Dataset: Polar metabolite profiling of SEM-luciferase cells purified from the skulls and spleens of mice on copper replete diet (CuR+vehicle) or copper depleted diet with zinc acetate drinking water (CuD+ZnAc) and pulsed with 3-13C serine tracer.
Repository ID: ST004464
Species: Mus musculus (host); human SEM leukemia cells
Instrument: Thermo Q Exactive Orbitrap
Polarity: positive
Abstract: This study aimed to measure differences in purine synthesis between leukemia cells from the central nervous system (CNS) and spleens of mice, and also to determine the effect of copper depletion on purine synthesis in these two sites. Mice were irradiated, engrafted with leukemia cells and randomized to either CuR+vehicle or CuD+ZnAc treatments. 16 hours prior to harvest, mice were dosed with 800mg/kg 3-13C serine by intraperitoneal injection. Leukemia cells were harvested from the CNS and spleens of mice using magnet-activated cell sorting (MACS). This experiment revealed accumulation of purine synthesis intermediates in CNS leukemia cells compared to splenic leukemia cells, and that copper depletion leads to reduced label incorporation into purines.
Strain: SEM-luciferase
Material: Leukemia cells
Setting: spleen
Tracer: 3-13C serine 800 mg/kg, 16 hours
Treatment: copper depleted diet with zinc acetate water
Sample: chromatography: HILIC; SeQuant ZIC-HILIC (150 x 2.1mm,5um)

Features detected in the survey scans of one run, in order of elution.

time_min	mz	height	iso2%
6.84	293.004	4.6e5	-
6.84	273.246	2.7e5	-
6.84	687.949	1.8e5	-
6.84	832.079	1.8e5	-
6.84	246.175	1.6e5	-
6.84	609.974	1.6e5	-
6.84	158.080	1.5e5	-
6.84	256.221	1.4e5	-
6.84	136.112	1.4e5	-
6.84	366.282	1.3e5	-
6.84	384.292	1.2e5	-
6.84	147.091	1.2e5	-
6.86	428.360	5.7e5	-
6.86	483.024	5.6e5	-
6.86	362.952	3.8e5	-
6.86	304.990	3.4e5	-
6.86	505.005	2.3e5	-
6.86	366.097	2.1e5	-
6.86	366.121	1.8e5	-
6.86	631.953	1.4e5	-
6.86	118.090	1.4e5	-
6.88	209.001	9.8e5	-
6.88	302.232	3.8e5	-
6.88	186.075	3.0e5	-
6.88	187.071	1.8e5	-
6.88	156.101	1.6e5	-
6.88	796.510	1.4e5	-
6.88	137.065	1.3e5	-
6.90	300.983	7.3e5	-
6.90	294.072	6.5e5	-
6.90	123.040	4.3e5	-
6.90	138.091	2.5e5	-
6.90	179.063	2.0e5	-
6.90	229.953	1.9e5	-
6.90	211.945	1.8e5	-
6.90	155.044	1.8e5	-
6.90	344.075	1.7e5	-
6.90	180.101	1.7e5	-
6.90	196.060	1.5e5	-
6.90	193.046	1.4e5	-
6.90	272.992	1.4e5	-
6.90	186.148	1.4e5	-
6.90	123.080	1.2e5	-
6.92	173.020	8.0e5	-
6.92	85.076	7.8e5	-
6.92	412.368	7.6e5	-
6.92	649.431	7.5e5	-
6.92	431.359	5.2e5	-
6.92	285.004	4.1e5	-
6.92	140.010	3.1e5	-
6.92	298.991	2.4e5	-
6.92	237.191	2.2e5	-
6.92	334.019	2.1e5	-
6.92	71.939	2.0e5	-
6.92	305.099	2.0e5	-
6.92	231.045	1.7e5	-
6.92	96.080	1.4e5	-
6.92	163.132	1.4e5	-
6.92	811.638	1.4e5	-
6.92	198.112	1.1e5	-
6.94	438.075	6.1e5	-
6.94	224.974	2.6e5	-
6.94	211.017	2.3e5	-
6.94	224.110	1.8e5	-
6.94	366.957	1.5e5	-
6.94	321.995	1.4e5	-
6.94	178.158	1.4e5	-
6.96	291.012	4.0e5	-
6.96	156.080	1.6e5	-
6.96	160.096	1.3e5	-
6.98	361.191	2.0e5	-
7.00	406.110	6.7e5	-
7.00	247.072	3.3e5	-
7.00	271.035	3.2e5	-
7.00	222.109	1.4e5	-
7.00	356.263	1.4e5	-
7.02	384.130	3.2e5	-
7.02	192.040	2.7e5	-
7.02	315.068	1.4e5	-
7.04	296.994	4.6e5	-
7.04	401.092	1.5e5	-
7.04	282.123	1.3e5	-
7.04	230.170	9.9e4	-
7.05	101.071	9.4e5	-
7.05	97.076	5.9e5	-
7.05	125.082	1.8e5	-
7.05	129.102	1.4e5	-
7.05	350.289	1.4e5	-
7.05	126.127	1.1e5	-
7.07	181.008	8.8e5	-
7.07	354.067	6.6e5	-
7.07	122.071	3.4e5	-
7.07	321.079	2.1e5	-
7.07	432.255	1.8e5	-
7.07	155.081	1.5e5	-
7.07	370.149	1.5e5	-
7.09	294.106	1.5e5	-
7.09	255.201	1.5e5	-
7.09	214.226	1.5e5	-
7.09	744.521	1.3e5	-
7.11	291.002	4.0e5	-
7.11	192.060	2.0e5	-
7.11	191.163	1.1e5	-
7.11	203.061	9.9e4	-
7.13	450.067	1.7e5	-
7.13	366.120	1.7e5	-
7.13	318.074	1.7e5	-
7.13	168.076	1.5e5	-
7.13	196.096	1.4e5	-
7.13	449.312	1.4e5	-
7.13	228.228	1.3e5	-
7.15	313.980	8.6e5	-
7.15	159.076	1.6e5	-
7.15	366.281	1.3e5	-
7.17	300.065	6.8e5	-
7.17	332.025	5.2e5	-
7.17	666.098	4.3e5	-
7.17	228.051	3.0e5	-
7.17	117.102	1.9e5	-
7.19	253.098	1.0e6	-
7.19	259.043	6.2e5	-
7.19	382.059	5.2e5	-
7.19	332.968	3.7e5	-
7.19	327.973	3.5e5	-
7.19	334.965	2.9e5	-
7.19	359.023	2.4e5	-
7.19	400.068	2.2e5	-
7.19	292.105	2.1e5	-
7.19	336.964	1.8e5	-
7.19	160.096	1.3e5	-
7.19	512.383	1.1e5	-
7.21	332.061	4.1e5	-
7.21	708.482	3.1e5	-
7.21	155.106	1.5e5	-
7.23	173.200	2.0e5	-
7.23	844.408	1.7e5	-
7.25	171.112	1.0e6	-
7.25	322.093	4.8e5	-
7.25	205.189	2.8e5	-
7.25	309.029	2.2e5	-
7.25	247.134	2.1e5	-
7.25	253.142	1.8e5	-
7.27	80.948	3.8e5	-
7.27	186.196	3.6e5	-
7.27	212.163	3.0e5	-
7.27	145.169	3.0e5	-
7.27	189.984	1.8e5	-
7.27	150.127	1.8e5	-
7.29	367.075	5.5e5	-
7.29	117.113	4.5e5	-
7.29	153.090	4.3e5	-
7.29	117.138	3.9e5	-
7.29	166.070	3.4e5	-
7.29	458.281	3.1e5	-
7.29	160.180	2.0e5	-
7.30	205.066	1.0e6	-
7.30	308.122	8.1e5	-
7.30	230.023	6.5e5	-
7.30	396.373	4.6e5	-
7.30	194.117	4.1e5	-
7.30	227.099	3.9e5	-
7.30	192.086	2.6e5	-
7.30	245.107	2.1e5	-
7.30	168.157	1.7e5	-
7.30	280.153	1.4e5	-
7.32	248.107	7.3e5	-
7.32	234.072	6.2e5	-
7.32	397.052	5.2e5	-
7.32	276.186	4.4e5	-
7.32	152.047	2.9e5	-
7.32	230.002	2.8e5	-
7.34	237.103	6.5e5	-
7.34	202.070	6.4e5	-
7.34	293.088	5.6e5	-
7.34	342.989	5.2e5	-
7.34	220.078	5.2e5	-
7.34	293.075	4.8e5	-
7.34	191.065	4.2e5	-
7.34	357.065	3.8e5	-
7.34	250.982	3.3e5	-
7.34	242.059	2.8e5	-
7.34	89.107	2.7e5	-
7.34	194.084	2.3e5	-
7.34	250.045	2.2e5	-
7.34	303.057	2.2e5	-
7.34	427.049	2.1e5	-
7.34	154.049	2.1e5	-
7.34	216.084	2.0e5	-
7.36	244.185	1.2e6	-
7.36	296.120	1.2e6	-
7.36	209.075	1.1e6	-
7.36	202.034	9.7e5	-
7.36	307.054	7.4e5	-
7.36	146.165	7.3e5	-
7.36	90.091	6.7e5	-
7.36	225.069	6.5e5	-
7.36	168.068	6.4e5	-
7.36	115.038	6.0e5	-
7.36	347.042	5.8e5	-
7.36	277.093	5.5e5	-
7.36	319.050	5.2e5	-
7.36	401.192	4.8e5	-
7.36	301.041	4.6e5	-
7.36	239.135	4.4e5	-
7.36	256.088	4.2e5	-
7.36	208.043	4.0e5	-
7.36	243.043	3.7e5	-
7.36	273.050	3.7e5	-
7.36	190.107	3.4e5	-
7.36	383.380	3.2e5	-
7.36	296.086	3.2e5	-
7.36	193.158	3.1e5	-
7.36	207.075	2.9e5	-
7.36	142.049	2.8e5	-
7.36	144.029	2.8e5	-
7.36	178.070	2.6e5	-
7.36	295.015	2.2e5	-
7.36	233.061	2.1e5	-
7.36	405.078	2.1e5	-
7.36	343.279	2.0e5	-
7.36	260.069	2.0e5	-
7.36	128.143	2.0e5	-
7.36	252.072	1.7e5	-
7.38	146.044	8.3e5	-
7.38	323.050	7.6e5	-
7.38	156.028	6.6e5	-
7.38	715.992	4.8e5	-
7.38	345.029	4.7e5	-
7.38	314.072	3.9e5	-
7.38	169.169	2.8e5	-
7.38	387.070	2.5e5	-
7.38	279.062	2.4e5	-
7.38	205.080	2.2e5	-
7.38	195.060	2.0e5	-
7.38	213.085	1.8e5	-
7.38	733.964	1.8e5	-
7.40	201.086	4.1e5	-
7.40	235.107	4.0e5	-
7.40	143.033	3.8e5	-
7.40	365.089	2.2e5	-
7.42	210.059	1.1e6	-
7.42	274.084	1.0e6	-
7.42	203.054	8.7e5	-
7.42	336.312	6.8e5	-
7.42	190.034	5.8e5	-
7.42	275.065	5.1e5	-
7.42	200.164	4.5e5	-
7.42	111.007	4.0e5	-
7.42	344.986	3.6e5	-
7.42	437.744	3.5e5	-
7.42	290.259	2.4e5	-
7.42	221.062	2.4e5	-
7.42	280.092	2.4e5	-
7.42	347.081	2.2e5	-
7.42	215.053	2.1e5	-
7.42	720.022	2.0e5	-
7.44	235.072	7.9e5	-
7.44	234.992	5.2e5	-
7.44	286.103	2.8e5	-
7.44	721.983	2.6e5	-
7.44	326.975	2.6e5	-
7.44	242.170	1.9e5	-
7.46	279.034	1.0e6	-
7.46	288.005	8.8e5	-
7.46	550.028	5.4e5	-
7.46	609.022	5.2e5	-
7.46	719.986	3.9e5	-
7.46	513.083	3.9e5	-
7.46	295.024	3.1e5	-
7.46	434.071	2.0e5	-
7.48	323.977	9.1e5	-
7.48	323.967	7.8e5	-
7.48	375.179	7.3e5	-
7.48	177.039	6.3e5	-
7.48	717.989	5.6e5	-
7.48	448.079	5.1e5	-
7.48	293.028	4.6e5	-
7.48	402.053	3.6e5	-
7.48	325.974	2.8e5	-
7.48	208.168	2.2e5	-
7.50	181.037	8.3e5	-
7.50	359.940	7.6e5	-
7.50	289.031	6.9e5	-
7.50	132.070	5.9e5	-
7.50	98.983	4.3e5	-
7.50	164.055	2.9e5	-
7.50	79.671	2.8e5	-
7.50	88.039	2.7e5	-
7.50	161.063	2.4e5	-
7.51	122.096	1.0e6	-
7.51	433.068	8.5e5	-
7.51	872.048	5.9e5	-
7.51	261.053	5.1e5	-
7.51	603.030	4.6e5	-
7.51	397.022	3.8e5	-
7.51	230.042	3.5e5	-
7.51	87.091	2.5e5	-
7.53	310.101	1.1e6	-
7.53	395.025	1.0e6	-
7.53	147.028	8.2e5	-
7.53	551.027	8.1e5	-
7.53	79.451	5.9e5	-
7.53	361.937	4.8e5	-
7.53	452.018	3.7e5	-
7.53	664.023	3.4e5	-
7.55	495.032	1.1e6	-
7.55	607.024	7.6e5	-
7.55	660.029	7.4e5	-
7.55	342.086	7.3e5	-
7.55	376.101	6.4e5	-
7.55	873.047	6.2e5	-
7.55	662.026	6.2e5	-
7.55	79.229	5.8e5	-
7.55	79.007	5.4e5	-
7.55	78.785	3.4e5	-
7.55	79.672	3.3e5	-
7.55	202.100	3.2e5	-
7.55	196.006	2.2e5	-
7.57	134.080	1.1e6	-
7.57	389.036	1.0e6	-
7.57	553.024	9.2e5	-
7.57	605.027	7.5e5	-
7.57	658.032	6.9e5	-
7.57	874.043	5.6e5	-
7.57	723.019	4.2e5	-
7.57	114.115	3.2e5	-
7.59	718.025	7.6e5	-
7.59	290.124	6.9e5	-
7.59	458.096	6.2e5	-
7.59	114.054	6.2e5	-
7.59	178.122	6.2e5	-
7.59	440.035	4.5e5	-
7.59	114.110	3.4e5	-
7.61	79.449	4.6e5	-
7.61	115.050	4.3e5	-
7.63	233.072	1.1e6	-
7.63	258.136	1.1e6	-
7.63	86.060	9.3e5	-
7.63	363.069	7.5e5	-
7.63	166.062	6.8e5	-
7.63	393.083	5.7e5	-
7.63	343.148	4.9e5	-
7.63	405.187	4.7e5	-
7.63	339.032	4.3e5	-
7.63	157.073	4.1e5	-
7.65	203.065	1.1e6	-
7.65	71.073	1.0e6	-
7.65	107.065	6.7e5	-
7.65	79.005	4.4e5	-
7.67	86.096	1.2e6	-
7.67	283.101	1.2e6	-
7.67	115.122	9.7e5	-
7.67	499.186	8.1e5	-
7.67	84.044	7.4e5	-
7.67	198.123	7.0e5	-
7.67	240.095	6.9e5	-
7.67	91.713	6.4e5	-
7.67	71.072	5.3e5	-
7.67	409.055	4.8e5	-
7.67	166.026	4.4e5	-
7.67	318.062	4.0e5	-
7.67	101.016	3.3e5	-
7.67	78.067	3.0e5	-
7.69	141.998	8.7e5	-
7.69	410.352	8.2e5	-
7.69	111.055	7.5e5	-
7.69	75.099	6.2e5	-
7.69	117.138	4.4e5	-
7.69	86.094	3.9e5	-
7.69	205.189	3.2e5	-
7.71	523.165	1.2e6	-
7.71	469.169	8.5e5	-
7.71	190.129	7.1e5	-
7.71	427.049	6.5e5	-
7.71	114.091	6.3e5	-
7.71	164.084	5.8e5	-
7.71	581.959	5.4e5	-
7.71	676.030	5.3e5	-
7.71	132.035	5.0e5	-
7.71	133.082	4.8e5	-
7.71	194.117	4.2e5	-
7.71	396.373	4.1e5	-
7.72	158.164	7.3e5	-
7.72	212.210	6.5e5	-
7.72	457.142	6.4e5	-
7.72	460.177	5.1e5	-
7.74	261.597	9.6e5	-
7.74	258.072	8.3e5	-
7.74	145.169	6.1e5	-
7.74	537.160	5.5e5	-
7.76	221.015	7.8e5	-
7.76	482.375	5.1e5	-
7.76	188.175	4.8e5	-
7.76	517.185	4.7e5	-
7.76	590.154	4.3e5	-
7.76	514.131	4.3e5	-
7.76	226.118	4.1e5	-
7.76	138.054	2.5e5	-
7.78	178.058	4.9e5	-
7.78	227.208	3.6e5	-
